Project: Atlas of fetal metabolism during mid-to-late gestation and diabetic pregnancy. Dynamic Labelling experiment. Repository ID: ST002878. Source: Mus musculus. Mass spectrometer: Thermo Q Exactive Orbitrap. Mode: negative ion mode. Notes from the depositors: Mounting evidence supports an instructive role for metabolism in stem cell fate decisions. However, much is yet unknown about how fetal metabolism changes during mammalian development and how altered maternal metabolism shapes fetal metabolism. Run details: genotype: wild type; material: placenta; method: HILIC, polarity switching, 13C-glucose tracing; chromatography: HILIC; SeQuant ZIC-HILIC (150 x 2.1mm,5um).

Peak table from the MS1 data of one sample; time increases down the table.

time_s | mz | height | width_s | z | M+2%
508 | 145.0501 | 3.2e4 | 63 | - | -
508 | 255.0738 | 3.1e4 | 20 | - | -
508 | 96.9722 | 2.3e4 | 26 | - | -
508 | 351.0357 | 2.1e4 | 23 | - | -
508 | 152.9941 | 2.0e4 | 23 | - | -
508 | 399.9016 | 1.9e4 | 16 | - | -
508 | 297.2419 | 1.4e4 | 23 | - | -
508 | 236.8724 | 1.3e4 | 13 | - | -
512 | 349.0200 | 1.8e5 | 23 | 1 | -
512 | 336.8857 | 1.7e5 | 20 | - | -
512 | 308.0560 | 1.3e5 | 40 | - | -
512 | 136.9605 | 1.1e5 | 33 | - | -
512 | 254.9120 | 9.3e4 | 17 | - | -
512 | 236.9013 | 9.1e4 | 13 | - | -
512 | 434.8620 | 9.1e4 | 17 | - | -
512 | 422.0229 | 9.1e4 | 17 | - | -
512 | 292.9222 | 8.9e4 | 13 | - | -
512 | 238.9090 | 8.5e4 | 30 | - | -
512 | 456.8439 | 8.5e4 | 17 | - | -
512 | 610.1625 | 7.1e4 | 23 | - | -
512 | 98.9722 | 6.8e4 | 33 | - | -
512 | 318.8751 | 6.4e4 | 26 | - | -
512 | 372.1155 | 5.7e4 | 13 | - | -
512 | 269.0532 | 5.1e4 | 23 | - | -
512 | 348.0242 | 4.6e4 | 20 | - | -
512 | 576.8022 | 4.1e4 | 13 | - | -
512 | 135.0326 | 4.0e4 | 30 | - | -
512 | 196.8933 | 4.0e4 | 30 | - | -
512 | 307.1497 | 3.6e4 | 20 | - | -
512 | 340.8568 | 3.4e4 | 20 | - | -
512 | 619.8445 | 3.4e4 | 17 | - | -
512 | 334.8781 | 3.4e4 | 20 | - | -
512 | 575.8805 | 3.0e4 | 17 | - | -
512 | 356.8596 | 2.4e4 | 17 | - | -
512 | 521.8671 | 2.3e4 | 20 | - | -
512 | 489.9901 | 1.7e4 | 23 | - | -
515 | 220.8983 | 1.0e5 | 30 | - | -
515 | 152.9846 | 9.9e4 | 13 | - | -
515 | 158.9424 | 6.2e4 | 57 | - | -
515 | 96.9713 | 5.0e4 | 36 | - | -
515 | 202.1182 | 4.5e4 | 17 | - | -
515 | 467.0318 | 4.3e4 | 17 | - | -
515 | 348.9536 | 3.8e4 | 24 | - | -
515 | 387.1156 | 3.6e4 | 23 | - | -
515 | 476.9557 | 3.5e4 | 17 | - | -
515 | 300.8835 | 3.3e4 | 23 | - | -
515 | 126.0016 | 3.2e4 | 23 | - | -
515 | 358.8676 | 3.2e4 | 20 | - | -
515 | 478.8252 | 3.2e4 | 17 | - | -
515 | 167.9428 | 2.3e4 | 67 | - | -
515 | 396.8519 | 2.3e4 | 17 | - | -
515 | 468.9115 | 1.7e4 | 16 | - | -
518 | 378.9794 | 1.2e5 | 23 | - | -
518 | 306.0820 | 1.1e5 | 16 | - | -
518 | 651.1134 | 4.3e4 | 16 | - | -
518 | 782.1398 | 4.1e4 | 20 | - | -
518 | 498.9377 | 3.8e4 | 17 | - | -
518 | 602.0582 | 3.7e4 | 20 | - | -
518 | 398.1286 | 3.2e4 | 33 | - | -
518 | 286.0119 | 2.8e4 | 57 | - | -
518 | 190.9711 | 2.8e4 | 17 | - | -
518 | 435.1171 | 2.6e4 | 13 | - | -
518 | 580.0761 | 2.5e4 | 20 | - | -
522 | 320.0654 | 1.6e5 | 13 | - | -
522 | 314.9639 | 1.3e5 | 17 | - | -
522 | 260.8911 | 8.9e4 | 30 | - | -
522 | 175.0168 | 4.8e4 | 17 | - | -
522 | 177.0324 | 4.0e4 | 20 | - | -
522 | 408.9898 | 2.6e4 | 13 | - | -
522 | 160.9605 | 2.3e4 | 27 | - | -
522 | 224.0315 | 1.6e4 | 43 | - | -
522 | 100.0024 | 1.5e4 | 60 | - | -
522 | 147.0658 | 1.5e4 | 47 | - | -
525 | 320.9954 | 1.2e5 | 17 | - | -
525 | 143.0445 | 1.0e5 | 23 | - | -
525 | 235.9901 | 8.3e4 | 13 | - | -
525 | 526.0634 | 7.6e4 | 20 | - | -
525 | 272.0876 | 7.4e4 | 33 | - | -
525 | 444.0893 | 5.8e4 | 20 | - | -
525 | 285.0177 | 5.4e4 | 17 | - | -
525 | 360.9690 | 5.4e4 | 13 | - | -
525 | 338.9869 | 4.8e4 | 13 | - | -
525 | 179.0610 | 4.6e4 | 13 | - | -
525 | 320.0739 | 4.6e4 | 13 | - | -
525 | 302.9850 | 4.4e4 | 20 | - | -
525 | 624.0397 | 4.3e4 | 17 | - | -
525 | 418.9721 | 4.2e4 | 13 | - | -
525 | 241.5435 | 3.6e4 | 17 | - | -
525 | 721.0947 | 3.3e4 | 24 | - | -
525 | 313.9676 | 3.0e4 | 13 | - | -
525 | 645.1004 | 2.8e4 | 20 | - | -
525 | 320.0454 | 2.6e4 | 23 | - | -
528 | 174.9453 | 1.8e5 | 37 | - | -
528 | 215.0313 | 1.6e5 | 13 | - | -
528 | 117.0177 | 1.6e5 | 20 | - | -
528 | 125.0227 | 1.4e5 | 17 | - | -
528 | 361.0054 | 1.4e5 | 13 | - | -
528 | 241.0287 | 1.1e5 | 13 | - | -
528 | 228.0474 | 1.1e5 | 17 | - | -
528 | 99.0072 | 1.1e5 | 17 | - | -
528 | 228.9951 | 1.0e5 | 17 | - | -
528 | 141.0177 | 9.5e4 | 17 | - | -
528 | 143.0333 | 9.1e4 | 27 | - | -
528 | 159.0282 | 8.4e4 | 17 | - | -
528 | 219.0472 | 7.8e4 | 17 | - | -
528 | 234.9123 | 7.4e4 | 13 | - | -
528 | 177.0389 | 7.2e4 | 13 | - | -
528 | 342.9770 | 6.7e4 | 17 | - | -
528 | 196.0114 | 6.5e4 | 17 | - | -
528 | 157.0101 | 6.0e4 | 33 | - | -
528 | 644.1778 | 5.7e4 | 27 | - | -
528 | 217.0284 | 5.1e4 | 13 | - | -
528 | 342.0553 | 4.9e4 | 17 | - | -
528 | 250.0295 | 4.4e4 | 13 | - | -
528 | 97.0279 | 4.3e4 | 23 | - | -
528 | 221.0108 | 4.3e4 | 13 | - | -
528 | 439.0944 | 3.2e4 | 17 | - | -
528 | 222.0605 | 3.1e4 | 13 | - | -
528 | 427.0825 | 2.7e4 | 20 | - | -
528 | 623.1178 | 2.6e4 | 24 | - | -
528 | 358.1240 | 2.3e4 | 17 | - | -
528 | 119.0333 | 2.3e4 | 27 | - | -
528 | 308.0974 | 1.8e4 | 13 | - | -
528 | 706.2379 | 1.6e4 | 34 | - | -
528 | 453.0737 | 1.4e4 | 13 | - | -
532 | 221.0652 | 1.6e5 | 27 | - | -
532 | 75.0072 | 1.3e5 | 27 | - | -
532 | 152.9847 | 1.1e5 | 17 | - | -
532 | 230.9955 | 1.0e5 | 13 | - | -
532 | 443.1386 | 9.9e4 | 27 | 1 | -
532 | 281.0866 | 8.4e4 | 23 | - | -
532 | 271.1037 | 5.4e4 | 17 | - | -
532 | 282.0267 | 4.9e4 | 27 | - | -
532 | 254.9900 | 4.1e4 | 13 | - | -
532 | 525.1408 | 2.6e4 | 20 | - | -
532 | 315.0207 | 2.2e4 | 37 | - | -
535 | 706.9853 | 1.8e5 | 20 | 1 | -
535 | 685.0036 | 1.8e5 | 20 | - | -
535 | 195.9907 | 1.6e5 | 17 | - | -
535 | 728.9674 | 7.2e4 | 20 | - | -
535 | 598.0176 | 4.5e4 | 17 | - | -
535 | 750.9495 | 4.1e4 | 20 | - | -
535 | 603.0015 | 4.1e4 | 20 | - | -
535 | 263.0761 | 3.9e4 | 23 | - | -
535 | 657.9989 | 3.1e4 | 17 | - | -
535 | 728.0457 | 3.1e4 | 17 | - | -
535 | 826.9457 | 3.0e4 | 17 | - | -
535 | 750.0274 | 3.0e4 | 20 | - | -
535 | 745.1781 | 2.8e4 | 17 | - | -
535 | 587.5283 | 2.8e4 | 17 | - | -
535 | 480.9795 | 2.3e4 | 13 | - | -
535 | 313.0334 | 2.1e4 | 37 | - | -
535 | 294.0275 | 1.5e4 | 23 | - | -
535 | 199.1325 | 1.3e4 | 71 | - | -
538 | 447.0606 | 1.5e5 | 20 | - | -
538 | 258.9907 | 1.2e5 | 17 | - | -
538 | 262.9926 | 1.1e5 | 27 | - | -
538 | 304.0595 | 5.8e4 | 33 | - | -
538 | 539.1369 | 4.4e4 | 17 | - | -
538 | 158.0079 | 3.2e4 | 17 | - | -
538 | 267.0140 | 2.8e4 | 20 | - | -
538 | 154.0104 | 2.5e4 | 17 | - | -
538 | 386.0153 | 1.5e4 | 20 | - | -
541 | 630.9905 | 8.1e4 | 24 | - | -
541 | 402.0787 | 7.6e4 | 20 | - | -
541 | 469.0422 | 4.9e4 | 17 | - | -
541 | 772.2154 | 3.8e4 | 17 | - | -
541 | 267.5297 | 3.5e4 | 13 | - | -
541 | 145.0500 | 3.1e4 | 74 | - | -
541 | 652.9719 | 2.5e4 | 14 | - | -
541 | 122.0341 | 2.0e4 | 98 | - | -
541 | 316.0239 | 1.6e4 | 17 | - | -
541 | 162.0657 | 1.5e4 | 40 | - | -
541 | 431.0955 | 1.4e4 | 17 | - | -
545 | 203.1023 | 1.1e5 | 17 | - | -
545 | 175.0234 | 5.9e4 | 24 | - | -
545 | 208.9332 | 4.0e4 | 17 | - | -
545 | 149.0076 | 3.1e4 | 37 | - | -
545 | 304.8997 | 2.9e4 | 44 | - | -
545 | 200.9849 | 2.7e4 | 30 | - | -
545 | 282.0829 | 2.4e4 | 14 | - | -
545 | 201.0756 | 1.4e4 | 44 | - | -
548 | 224.9144 | 9.1e4 | 78 | - | -
548 | 281.0032 | 7.6e4 | 40 | - | -
548 | 378.9795 | 7.3e4 | 20 | - | -
548 | 138.9785 | 5.9e4 | 20 | - | -
548 | 212.9532 | 5.0e4 | 17 | - | -
548 | 160.9605 | 4.4e4 | 20 | - | -
548 | 263.0402 | 4.0e4 | 30 | - | -
548 | 600.1256 | 3.2e4 | 14 | - | -
548 | 198.9351 | 3.1e4 | 71 | - | -
548 | 462.2189 | 1.9e4 | 13 | - | -
548 | 370.8705 | 1.9e4 | 13 | - | -
548 | 220.9818 | 1.8e4 | 14 | - | -
548 | 196.9274 | 1.8e4 | 50 | - | -
548 | 220.9171 | 1.5e4 | 40 | - | -
552 | 198.9997 | 1.6e5 | 24 | - | -
552 | 384.0308 | 8.3e4 | 20 | - | -
552 | 383.9989 | 3.8e4 | 14 | - | -
552 | 373.0983 | 2.4e4 | 17 | - | -
